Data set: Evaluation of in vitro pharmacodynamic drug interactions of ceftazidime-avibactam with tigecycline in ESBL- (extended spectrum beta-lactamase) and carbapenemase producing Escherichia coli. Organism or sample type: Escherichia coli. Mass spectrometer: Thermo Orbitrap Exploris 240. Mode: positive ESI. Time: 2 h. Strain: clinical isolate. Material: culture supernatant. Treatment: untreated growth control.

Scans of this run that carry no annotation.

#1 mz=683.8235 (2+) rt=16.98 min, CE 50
143.0806 315
143.1174 553
145.0971 300
167.0928 383
228.4134 999
234.6091 316
268.6638 274
485.7493 444
517.7495 657
970.4858 389
1319.5830 400
1366.4954 396

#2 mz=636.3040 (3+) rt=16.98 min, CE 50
159.6724 151
161.4285 134
162.0686 132
171.0757 137
228.4256 999
234.5604 140
624.8212 155
675.3292 215

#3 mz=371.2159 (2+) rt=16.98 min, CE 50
84.0808 373
110.0714 339
129.1025 147
143.1126 125
215.6852 94
228.4170 999
299.0126 102

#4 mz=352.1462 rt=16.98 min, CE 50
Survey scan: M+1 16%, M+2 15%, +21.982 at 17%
68.0814 871
70.0650 979
84.0805 922
86.0962 999
289.1961 900

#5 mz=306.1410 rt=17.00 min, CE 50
84.0805 90
123.0408 93
152.0670 444
169.0950 170
178.0585 999
180.0617 155
209.9758 57
235.1422 81
280.1625 247

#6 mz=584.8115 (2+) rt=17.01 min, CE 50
122.7089 496
182.4227 535
228.4194 999
238.1327 421
280.2460 453
289.2552 433
315.7413 539
584.8112 934
667.0408 566
951.4051 521
952.5330 611
1129.8055 486

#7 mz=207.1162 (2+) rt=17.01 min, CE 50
56.0497 84
70.0652 85
110.0717 243
156.0761 88
228.4118 999
400.2238 58

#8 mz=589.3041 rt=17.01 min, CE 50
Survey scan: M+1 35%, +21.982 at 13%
150.0522 111
152.0666 547
162.0511 81
180.0619 249
233.1246 100
235.1420 144
262.1518 383
280.1620 999
306.1422 211
474.0280 95

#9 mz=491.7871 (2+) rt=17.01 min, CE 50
110.0711 82
120.0496 62
161.7576 72
186.1528 58
228.4174 999
286.8181 82
623.1326 64
686.5579 67
768.2839 67

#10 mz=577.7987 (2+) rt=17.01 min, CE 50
177.4813 147
228.4171 999
228.4621 181
298.0342 182

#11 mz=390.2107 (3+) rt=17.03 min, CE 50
125.2731 122
228.4177 999
445.2335 134
630.7253 120
640.6530 118

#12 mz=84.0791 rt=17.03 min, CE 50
56.0494 210
74.4653 21
84.0807 999

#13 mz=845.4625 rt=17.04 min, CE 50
97.5756 245
228.3998 675
228.4323 999
273.7379 274
305.9019 245

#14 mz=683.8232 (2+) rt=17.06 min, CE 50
143.0815 112
143.1180 206
228.4076 999
228.4388 195
364.7999 113
465.3447 108
485.7467 174
573.2870 163
586.2578 135
1091.7981 116

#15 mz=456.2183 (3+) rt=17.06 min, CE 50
143.1185 240
155.7364 186
201.5806 178
228.4117 999
273.7026 152
319.4148 175
403.3159 200
433.7833 187
559.8483 192
606.4136 149
743.4019 199
882.6168 208

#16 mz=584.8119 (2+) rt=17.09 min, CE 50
132.0038 284
164.8527 278
190.3077 244
193.3847 216
228.4194 999
303.9964 235
584.8087 373
661.6049 251
739.9042 233

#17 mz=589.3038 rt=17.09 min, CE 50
68.0252 235
142.9622 250
152.0667 464
189.0556 224
262.1532 325
280.1621 999

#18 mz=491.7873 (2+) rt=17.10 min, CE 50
107.9625 195
110.0715 546
117.3678 216
133.7466 171
176.1190 229
228.4057 999
228.4365 336
369.2260 237
737.4264 259

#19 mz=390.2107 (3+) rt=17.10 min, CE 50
125.9889 118
139.7727 115
140.1403 124
157.3276 115
174.3670 117
189.6896 129
198.5697 121
224.8684 117
228.4175 999
232.8488 126
254.6069 118
257.2408 123
266.2321 116
271.3521 120
310.4940 123
311.4323 115
331.2557 135
343.4217 123
362.8648 142
368.2605 134
377.1003 115
383.9087 125
384.4475 115
398.0859 114
414.6766 122
540.6917 123
612.9160 125
619.0328 135
732.4125 126
748.9880 130
795.2292 113
797.7751 118
890.1730 134
908.7408 123
999.5835 114
1167.8490 132

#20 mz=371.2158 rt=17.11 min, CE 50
84.0809 999
101.0719 383
110.0711 795
302.1606 352
317.8918 388
321.7233 348

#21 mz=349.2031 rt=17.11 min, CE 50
53.5177 226
54.7434 223
64.5959 253
84.0809 640
122.0718 272
228.4099 999
314.3113 227

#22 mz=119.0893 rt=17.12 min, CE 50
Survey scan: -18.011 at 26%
72.0804 494
73.0842 999
103.0553 387
115.1564 318

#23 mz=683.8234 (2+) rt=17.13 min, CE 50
143.1183 375
228.4038 999
228.4350 506
259.7726 221
485.7429 335
911.8458 264

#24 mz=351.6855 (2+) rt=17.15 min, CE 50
95.8772 436
144.0431 400
153.2317 362
228.4014 687
228.4310 999
308.3504 366

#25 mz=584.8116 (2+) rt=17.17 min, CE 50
125.3404 229
135.6830 202
169.1080 201
228.4041 999
228.4352 544
269.7725 206
437.8046 238
505.1417 241
584.8130 359

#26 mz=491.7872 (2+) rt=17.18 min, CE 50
103.9370 125
106.0232 120
110.0711 608
133.3290 124
167.9841 110
176.1179 259
197.1289 264
202.3101 118
208.5268 131
228.4170 999
355.2230 202
369.2187 227
411.7638 283
420.6978 122
596.7904 136

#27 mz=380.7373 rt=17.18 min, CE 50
84.0807 999
110.0720 191
129.1016 341
178.1727 213
342.7467 207

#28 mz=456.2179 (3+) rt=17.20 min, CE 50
228.3990 512
228.4303 999
659.7399 253

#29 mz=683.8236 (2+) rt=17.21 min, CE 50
228.4176 999
467.8470 97
609.7150 119
959.7715 98
1311.1813 131

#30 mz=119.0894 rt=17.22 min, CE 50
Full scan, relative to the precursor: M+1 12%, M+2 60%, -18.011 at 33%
50.3386 299
72.6732 314
73.0841 999
80.9897 321
103.0541 418

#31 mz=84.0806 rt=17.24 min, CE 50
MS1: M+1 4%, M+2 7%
56.0494 207
84.0806 999

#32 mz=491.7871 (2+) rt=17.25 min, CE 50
110.0715 546
176.1181 169
197.1293 361
228.4056 999
228.4366 323
317.6332 189
369.2200 318
411.7641 382
423.9571 203

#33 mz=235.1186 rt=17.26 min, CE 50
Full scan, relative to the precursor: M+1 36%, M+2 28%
70.0651 355
110.0708 999
192.9916 167
218.1398 195
235.1181 971

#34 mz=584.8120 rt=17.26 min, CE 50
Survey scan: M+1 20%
70.0651 999
109.9343 364
156.9601 418
399.3223 371

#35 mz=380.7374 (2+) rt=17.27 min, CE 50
84.0807 843
129.1036 203
132.4191 175
133.1954 173
206.1598 180
228.4286 999
286.9072 155
395.7867 200
600.5190 182

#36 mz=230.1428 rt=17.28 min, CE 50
60.9539 47
70.0650 999
71.0680 356
105.0161 53
213.8219 47

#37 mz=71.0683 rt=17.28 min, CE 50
43.0987 54
71.0684 999

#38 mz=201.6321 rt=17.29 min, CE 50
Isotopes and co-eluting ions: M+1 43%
60.0556 261
67.9642 123
70.0651 999
83.9098 99
152.0870 105
175.8844 124

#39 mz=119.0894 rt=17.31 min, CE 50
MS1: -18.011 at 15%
40.3003 404
51.8561 452
59.3876 463
73.0842 999

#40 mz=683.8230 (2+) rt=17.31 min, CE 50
206.0452 285
210.2085 331
228.4291 999
1236.1678 386
